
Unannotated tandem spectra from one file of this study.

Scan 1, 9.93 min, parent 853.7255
质荷比 | 相对强度 %
67.0544 | 2
69.0700 | 3
71.0856 | 2
81.0699 | 3
83.0855 | 2
95.0856 | 3
97.1012 | 1
109.1012 | 1
121.1013 | 1
135.1169 | 1
571.4696 | 1
597.4854 | 2
599.5007 | 2
853.7258 | 100

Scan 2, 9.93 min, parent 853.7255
质荷比 | 相对强度 %
67.0543 | 2
69.0700 | 2
71.0856 | 1
81.0699 | 2
83.0855 | 2
95.0855 | 3
97.1012 | 1
109.1012 | 1
121.1011 | 1
135.1168 | 1
571.4689 | 1
597.4854 | 2
599.4999 | 2
853.7250 | 100

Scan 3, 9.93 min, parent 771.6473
质荷比 | 相对强度 %
57.0701 | 97
67.0544 | 96
69.0700 | 62
71.0856 | 81
81.0700 | 81
83.0855 | 59
85.1012 | 52
95.0856 | 100
97.1012 | 34
109.1012 | 96
195.0995 | 49
515.4125 | 67
517.4263 | 53

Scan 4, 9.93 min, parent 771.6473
质荷比 | 相对强度 %
57.0701 | 83
67.0544 | 85
69.0700 | 60
71.0856 | 72
81.0700 | 82
83.0856 | 57
85.1012 | 49
95.0856 | 100
109.1013 | 96
195.0994 | 46
515.4020 | 54
517.4260 | 43

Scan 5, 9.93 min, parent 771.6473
质荷比 | 相对强度 %
57.0701 | 86
67.0544 | 84
71.0856 | 76
81.0699 | 76
95.0855 | 100
109.1013 | 77

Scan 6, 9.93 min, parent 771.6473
质荷比 | 相对强度 %
95.0855 | 100
109.1012 | 91

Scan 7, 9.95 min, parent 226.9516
质荷比 | 相对强度 %
90.9767 | 44
101.0710 | 58
110.0201 | 54
111.0203 | 32
124.0870 | 18
129.9876 | 31
138.9954 | 24
139.9880 | 46
141.9835 | 18
144.9823 | 95
146.9804 | 43
182.9853 | 100
184.9856 | 37
226.9515 | 48

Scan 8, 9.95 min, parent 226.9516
质荷比 | 相对强度 %
90.9768 | 100
158.9643 | 13

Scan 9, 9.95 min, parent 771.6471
质荷比 | 相对强度 %
57.0701 | 3
67.0543 | 1
69.0699 | 1
71.0856 | 2
81.0700 | 2
83.0855 | 1
85.1012 | 2
95.0856 | 3
109.1013 | 1
515.4075 | 3
517.4232 | 2
771.6473 | 100

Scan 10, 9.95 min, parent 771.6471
质荷比 | 相对强度 %
57.0701 | 3
67.0543 | 1
69.0700 | 1
71.0856 | 2
81.0699 | 2
83.0856 | 1
85.1012 | 1
95.0856 | 3
109.1013 | 1
515.4075 | 3
517.4230 | 2
771.6473 | 100

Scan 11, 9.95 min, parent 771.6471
质荷比 | 相对强度 %
57.0702 | 2
67.0544 | 1
71.0857 | 2
81.0700 | 2
83.0856 | 1
85.1013 | 1
95.0856 | 3
109.1013 | 1
515.4079 | 3
517.4241 | 2
771.6481 | 100

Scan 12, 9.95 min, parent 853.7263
质荷比 | 相对强度 %
67.0544 | 2
69.0700 | 3
71.0857 | 2
81.0700 | 3
83.0856 | 2
85.1013 | 1
95.0856 | 3
97.1013 | 1
109.1013 | 1
121.1013 | 1
571.4708 | 1
597.4858 | 2
599.5014 | 2
853.7269 | 100

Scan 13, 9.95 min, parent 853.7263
质荷比 | 相对强度 %
67.0544 | 2
69.0700 | 3
71.0857 | 2
81.0700 | 3
83.0856 | 2
95.0857 | 3
97.1013 | 1
109.1014 | 1
121.1013 | 1
135.1170 | 1
571.4706 | 2
597.4862 | 2
599.5015 | 3
853.7269 | 100

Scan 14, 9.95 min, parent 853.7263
质荷比 | 相对强度 %
67.0544 | 2
69.0700 | 3
71.0856 | 1
81.0700 | 3
83.0856 | 2
95.0856 | 3
97.1013 | 1
109.1013 | 1
121.1013 | 1
135.1169 | 1
571.4701 | 2
597.4857 | 2
599.5012 | 3
853.7266 | 100

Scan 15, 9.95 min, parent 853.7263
质荷比 | 相对强度 %
67.0544 | 2
69.0701 | 3
71.0857 | 1
81.0700 | 3
83.0857 | 2
95.0857 | 3
97.1014 | 1
109.1014 | 1
121.1014 | 1
135.1170 | 1
571.4708 | 2
597.4861 | 2
599.5016 | 2
853.7271 | 100

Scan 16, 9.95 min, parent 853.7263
质荷比 | 相对强度 %
67.0544 | 2
69.0700 | 3
71.0857 | 2
81.0700 | 3
83.0856 | 2
95.0857 | 3
97.1013 | 2
109.1013 | 2
121.1014 | 1
135.1171 | 1
571.4703 | 2
597.4859 | 2
599.5014 | 3
853.7269 | 100

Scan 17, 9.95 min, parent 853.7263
质荷比 | 相对强度 %
67.0544 | 2
69.0700 | 3
71.0856 | 1
81.0699 | 3
83.0855 | 2
95.0856 | 3
97.1012 | 1
109.1013 | 1
121.1012 | 1
135.1169 | 1
571.4703 | 1
597.4855 | 2
599.5008 | 3
853.7264 | 100

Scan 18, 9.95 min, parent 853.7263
质荷比 | 相对强度 %
67.0544 | 2
69.0700 | 3
71.0857 | 2
81.0700 | 3
83.0857 | 2
95.0857 | 3
97.1013 | 1
109.1013 | 1
121.1014 | 1
135.1170 | 1
571.4700 | 2
597.4861 | 2
599.5013 | 3
853.7268 | 100

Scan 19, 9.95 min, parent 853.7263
质荷比 | 相对强度 %
67.0544 | 2
69.0700 | 2
71.0857 | 1
81.0700 | 3
83.0856 | 2
95.0857 | 3
97.1013 | 1
109.1013 | 1
121.1013 | 1
135.1171 | 1
571.4701 | 1
597.4860 | 2
599.5008 | 2
853.7266 | 100

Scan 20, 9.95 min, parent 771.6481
质荷比 | 相对强度 %
57.0702 | 87
67.0545 | 88
69.0701 | 54
71.0857 | 80
81.0701 | 82
83.0857 | 57
85.1014 | 50
95.0857 | 100
97.1014 | 36
109.1015 | 98
195.0996 | 40
515.4141 | 61
517.4254 | 53

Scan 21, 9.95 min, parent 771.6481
质荷比 | 相对强度 %
57.0702 | 88
67.0544 | 74
69.0700 | 53
71.0856 | 77
81.0699 | 81
83.0856 | 51
85.1013 | 53
95.0856 | 100
109.1013 | 85
195.0996 | 35
515.4122 | 59
517.4249 | 51
599.5007 | 35

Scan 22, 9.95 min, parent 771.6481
质荷比 | 相对强度 %
57.0702 | 2
67.0544 | 2
69.0700 | 1
71.0857 | 2
81.0700 | 2
83.0856 | 1
95.0856 | 2
109.1013 | 2
515.4125 | 2
517.4252 | 1
771.6380 | 100

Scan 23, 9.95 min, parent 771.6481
质荷比 | 相对强度 %
771.6407 | 100

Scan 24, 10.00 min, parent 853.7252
质荷比 | 相对强度 %
67.0543 | 2
69.0699 | 3
71.0855 | 2
81.0698 | 3
83.0855 | 2
95.0855 | 3
97.1011 | 1
109.1011 | 1
121.1011 | 1
135.1167 | 1
571.4698 | 1
597.4845 | 2
599.5001 | 3
853.7255 | 100

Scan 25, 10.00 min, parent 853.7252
质荷比 | 相对强度 %
67.0543 | 3
69.0699 | 3
71.0855 | 2
81.0699 | 3
83.0855 | 2
95.0855 | 4
97.1011 | 2
109.1012 | 2
121.1012 | 2
135.1168 | 1
571.4691 | 2
597.4847 | 3
599.5006 | 3
853.7255 | 100

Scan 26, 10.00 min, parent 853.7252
质荷比 | 相对强度 %
67.0543 | 2
69.0699 | 3
71.0855 | 2
81.0699 | 3
83.0855 | 2
93.0699 | 1
95.0855 | 3
97.1011 | 1
109.1011 | 1
121.1011 | 1
571.4694 | 2
597.4846 | 3
599.5005 | 3
853.7255 | 100

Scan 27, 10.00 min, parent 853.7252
质荷比 | 相对强度 %
67.0543 | 2
69.0699 | 3
71.0856 | 2
81.0699 | 3
83.0855 | 3
95.0855 | 3
97.1012 | 2
109.1012 | 2
121.1012 | 2
135.1168 | 1
571.4689 | 2
597.4852 | 2
599.5005 | 3
853.7253 | 100

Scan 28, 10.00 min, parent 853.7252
质荷比 | 相对强度 %
67.0543 | 2
69.0699 | 3
71.0856 | 1
81.0699 | 2
83.0855 | 2
95.0855 | 3
97.1011 | 1
109.1011 | 1
121.1011 | 1
135.1168 | 1
571.4697 | 2
597.4847 | 2
599.5007 | 3
853.7255 | 100

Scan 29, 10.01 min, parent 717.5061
质荷比 | 相对强度 %
325.2136 | 10
355.2240 | 12
463.2817 | 43
717.5018 | 100

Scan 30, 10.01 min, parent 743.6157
质荷比 | 相对强度 %
57.0701 | 2
67.0543 | 1
69.0700 | 1
71.0856 | 2
81.0699 | 2
83.0855 | 1
85.1012 | 1
95.0855 | 2
467.4108 | 1
487.3759 | 3
489.3919 | 3
571.4705 | 1
743.6174 | 100

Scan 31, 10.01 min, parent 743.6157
质荷比 | 相对强度 %
57.0702 | 2
71.0856 | 2
81.0700 | 2
95.0855 | 2
487.3760 | 3
489.3919 | 2
685.4353 | 2
743.6172 | 100

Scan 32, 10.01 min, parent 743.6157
质荷比 | 相对强度 %
743.6233 | 100

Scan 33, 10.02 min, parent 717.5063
质荷比 | 相对强度 %
717.5063 | 100

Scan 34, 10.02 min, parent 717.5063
质荷比 | 相对强度 %
325.2140 | 4
355.2244 | 14
463.2820 | 45
717.5035 | 100

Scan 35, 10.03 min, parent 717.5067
质荷比 | 相对强度 %
325.2141 | 75
355.2245 | 64
385.2714 | 41
463.2821 | 100

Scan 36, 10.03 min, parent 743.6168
质荷比 | 相对强度 %
109.1014 | 100
195.0997 | 87

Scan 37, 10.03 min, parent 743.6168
质荷比 | 相对强度 %
57.0702 | 2
67.0544 | 2
69.0701 | 1
71.0856 | 2
81.0700 | 2
83.0856 | 1
85.1013 | 1
95.0856 | 3
109.1013 | 2
487.3815 | 2
489.3955 | 2
571.4698 | 1
743.6058 | 100

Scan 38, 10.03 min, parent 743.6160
质荷比 | 相对强度 %
57.0701 | 2
67.0544 | 2
69.0700 | 1
71.0856 | 2
81.0700 | 2
83.0855 | 1
85.1012 | 1
95.0856 | 2
109.1013 | 2
319.2244 | 1
487.3807 | 2
489.3961 | 2
571.4696 | 1
743.6065 | 100

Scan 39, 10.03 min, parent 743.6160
质荷比 | 相对强度 %
109.1012 | 100

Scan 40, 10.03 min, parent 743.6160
质荷比 | 相对强度 %
57.0701 | 2
71.0856 | 2
81.0699 | 2
95.0856 | 2
487.3786 | 2
489.3932 | 2
743.6102 | 100

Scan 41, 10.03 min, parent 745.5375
质荷比 | 相对强度 %
325.2142 | 6
355.2244 | 22
413.3029 | 6
463.2820 | 58
745.5342 | 100

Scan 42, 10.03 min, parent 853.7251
质荷比 | 相对强度 %
67.0543 | 2
69.0699 | 3
71.0855 | 2
81.0698 | 3
83.0855 | 2
93.0698 | 1
95.0854 | 3
97.1011 | 1
109.1011 | 1
121.1011 | 1
571.4691 | 1
597.4845 | 2
599.5001 | 3
853.7255 | 100

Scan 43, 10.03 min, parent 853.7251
质荷比 | 相对强度 %
67.0543 | 3
69.0699 | 3
71.0855 | 2
81.0699 | 3
83.0855 | 3
95.0855 | 4
97.1011 | 1
109.1011 | 2
121.1011 | 2
135.1168 | 1
571.4693 | 2
597.4849 | 3
599.5006 | 3
853.7255 | 100

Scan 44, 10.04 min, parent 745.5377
质荷比 | 相对强度 %
745.5379 | 100

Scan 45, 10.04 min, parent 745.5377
质荷比 | 相对强度 %
355.2242 | 60
413.3027 | 31
463.2819 | 100

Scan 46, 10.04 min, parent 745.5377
质荷比 | 相对强度 %
325.2139 | 32
355.2240 | 10
463.2817 | 31
745.5393 | 100

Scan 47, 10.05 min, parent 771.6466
质荷比 | 相对强度 %
57.0701 | 2
67.0543 | 1
69.0699 | 1
71.0855 | 2
81.0699 | 2
83.0855 | 1
85.1012 | 1
95.0855 | 2
97.1012 | 1
109.1011 | 1
495.4419 | 1
515.4075 | 2
517.4224 | 2
771.6473 | 100

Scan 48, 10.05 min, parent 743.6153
质荷比 | 相对强度 %
717.5057 | 34
743.6155 | 100

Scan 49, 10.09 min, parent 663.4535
质荷比 | 相对强度 %
57.0701 | 9
327.0780 | 18
383.1406 | 39
439.2030 | 42
495.2656 | 38
551.3285 | 50
607.3909 | 56
663.4529 | 100

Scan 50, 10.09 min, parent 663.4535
质荷比 | 相对强度 %
57.0701 | 10
327.0777 | 16
383.1404 | 36
439.2030 | 38
495.2656 | 33
551.3284 | 46
607.3906 | 55
663.4519 | 100

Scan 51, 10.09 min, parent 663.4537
质荷比 | 相对强度 %
57.0701 | 9
327.0781 | 17
383.1406 | 37
439.2032 | 40
495.2658 | 36
551.3287 | 49
607.3909 | 55
663.4525 | 100

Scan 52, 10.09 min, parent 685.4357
质荷比 | 相对强度 %
685.4324 | 100

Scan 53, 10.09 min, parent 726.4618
质荷比 | 相对强度 %
685.4360 | 100
726.4628 | 3

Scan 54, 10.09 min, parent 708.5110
质荷比 | 相对强度 %
383.1401 | 9
439.2029 | 18
495.2656 | 18
551.3283 | 8
607.3910 | 21
663.4539 | 35
708.5115 | 100

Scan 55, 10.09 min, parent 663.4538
质荷比 | 相对强度 %
57.0701 | 8
327.0780 | 15
383.1405 | 34
439.2031 | 37
495.2657 | 33
551.3285 | 43
607.3908 | 52
663.4528 | 100

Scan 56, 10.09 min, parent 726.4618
质荷比 | 相对强度 %
685.4358 | 100

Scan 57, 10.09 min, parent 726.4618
质荷比 | 相对强度 %
685.4359 | 100

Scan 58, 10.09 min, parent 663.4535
质荷比 | 相对强度 %
57.0701 | 11
327.0779 | 20
383.1404 | 43
439.2029 | 46
495.2655 | 40
551.3284 | 55
607.3907 | 63
663.4529 | 100

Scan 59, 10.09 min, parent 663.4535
质荷比 | 相对强度 %
57.0701 | 8
327.0781 | 17
383.1406 | 34
439.2032 | 36
495.2659 | 33
551.3284 | 49
607.3907 | 55
663.4523 | 100

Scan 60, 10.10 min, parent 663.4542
质荷比 | 相对强度 %
57.0701 | 9
327.0782 | 17
383.1409 | 38
439.2033 | 37
495.2661 | 34
551.3289 | 47
607.3912 | 54
663.4534 | 100

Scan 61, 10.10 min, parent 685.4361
质荷比 | 相对强度 %
670.4130 | 1
685.4360 | 100

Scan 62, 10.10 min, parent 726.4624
质荷比 | 相对强度 %
685.4363 | 100

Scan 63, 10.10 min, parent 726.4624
质荷比 | 相对强度 %
685.4365 | 100

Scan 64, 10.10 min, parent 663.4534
质荷比 | 相对强度 %
57.0701 | 9
327.0777 | 16
383.1404 | 36
439.2029 | 39
495.2656 | 32
551.3284 | 47
607.3906 | 52
663.4520 | 100

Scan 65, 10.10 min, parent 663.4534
质荷比 | 相对强度 %
57.0701 | 11
327.0779 | 19
383.1404 | 43
439.2028 | 45
495.2655 | 41
551.3284 | 53
607.3905 | 59
663.4520 | 100

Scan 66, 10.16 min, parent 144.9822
质荷比 | 相对强度 %
62.9292 | 21
103.9555 | 8
121.9661 | 100
144.9822 | 11

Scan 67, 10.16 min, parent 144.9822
质荷比 | 相对强度 %
62.9293 | 21
103.9556 | 8
121.9663 | 100
144.9823 | 11

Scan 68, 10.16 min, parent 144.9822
质荷比 | 相对强度 %
62.9293 | 20
103.9556 | 8
121.9663 | 100
144.9823 | 12

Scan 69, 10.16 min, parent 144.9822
质荷比 | 相对强度 %
62.9292 | 21
103.9555 | 8
121.9662 | 100
144.9823 | 13

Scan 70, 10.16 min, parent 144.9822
质荷比 | 相对强度 %
62.9293 | 17
103.9556 | 8
121.9663 | 100
144.9823 | 11

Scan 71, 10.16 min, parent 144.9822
质荷比 | 相对强度 %
62.9292 | 20
103.9556 | 7
121.9662 | 100
144.9823 | 11

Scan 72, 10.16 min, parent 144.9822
质荷比 | 相对强度 %
62.9292 | 20
103.9556 | 8
121.9662 | 100
144.9822 | 12

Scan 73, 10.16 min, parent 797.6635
质荷比 | 相对强度 %
67.0544 | 2
69.0700 | 2
81.0700 | 2
95.0856 | 3
543.4385 | 3
797.6602 | 100

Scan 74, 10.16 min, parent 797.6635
质荷比 | 相对强度 %
81.0700 | 2
95.0857 | 2
543.4382 | 4
797.6624 | 100

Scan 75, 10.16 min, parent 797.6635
质荷比 | 相对强度 %
543.4401 | 100

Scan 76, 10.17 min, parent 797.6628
质荷比 | 相对强度 %
797.6629 | 100

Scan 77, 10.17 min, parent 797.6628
质荷比 | 相对强度 %
57.0702 | 2
67.0544 | 2
69.0700 | 2
71.0856 | 1
81.0700 | 2
83.0856 | 2
95.0857 | 2
97.1013 | 1
109.1013 | 1
121.1014 | 1
521.4583 | 1
543.4387 | 4
569.4553 | 2
797.6634 | 100

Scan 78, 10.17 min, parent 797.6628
质荷比 | 相对强度 %
57.0701 | 2
67.0544 | 2
69.0700 | 2
81.0700 | 2
95.0856 | 3
543.4385 | 3
569.4550 | 2
797.6621 | 100

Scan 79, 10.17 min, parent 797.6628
质荷比 | 相对强度 %
797.6556 | 100

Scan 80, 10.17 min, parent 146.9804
质荷比 | 相对强度 %
64.9274 | 17
123.9645 | 100
146.9806 | 11

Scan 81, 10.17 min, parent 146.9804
质荷比 | 相对强度 %
64.9274 | 17
123.9646 | 100
146.9805 | 11

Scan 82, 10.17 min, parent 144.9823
质荷比 | 相对强度 %
62.9292 | 21
103.9556 | 8
121.9662 | 100
144.9823 | 10

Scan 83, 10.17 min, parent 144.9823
质荷比 | 相对强度 %
62.9292 | 17
103.9555 | 7
121.9662 | 100
144.9822 | 12

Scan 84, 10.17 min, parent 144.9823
质荷比 | 相对强度 %
62.9293 | 20
103.9556 | 8
121.9663 | 100
144.9824 | 12

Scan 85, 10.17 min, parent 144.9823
质荷比 | 相对强度 %
62.9292 | 20
103.9556 | 7
121.9662 | 100
144.9823 | 11

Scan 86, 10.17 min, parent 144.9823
质荷比 | 相对强度 %
62.9293 | 17
103.9556 | 7
121.9663 | 100
144.9824 | 11

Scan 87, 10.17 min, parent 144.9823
质荷比 | 相对强度 %
62.9293 | 21
103.9557 | 8
121.9663 | 100
144.9823 | 11

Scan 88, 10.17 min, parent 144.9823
质荷比 | 相对强度 %
62.9293 | 21
103.9557 | 8
121.9663 | 100
144.9824 | 13

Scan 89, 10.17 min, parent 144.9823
质荷比 | 相对强度 %
62.9293 | 20
103.9556 | 7
121.9663 | 100
144.9824 | 11

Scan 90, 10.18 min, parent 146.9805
质荷比 | 相对强度 %
64.9275 | 17
123.9647 | 100
146.9807 | 11

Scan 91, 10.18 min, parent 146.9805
质荷比 | 相对强度 %
64.9275 | 17
123.9647 | 100
146.9807 | 12
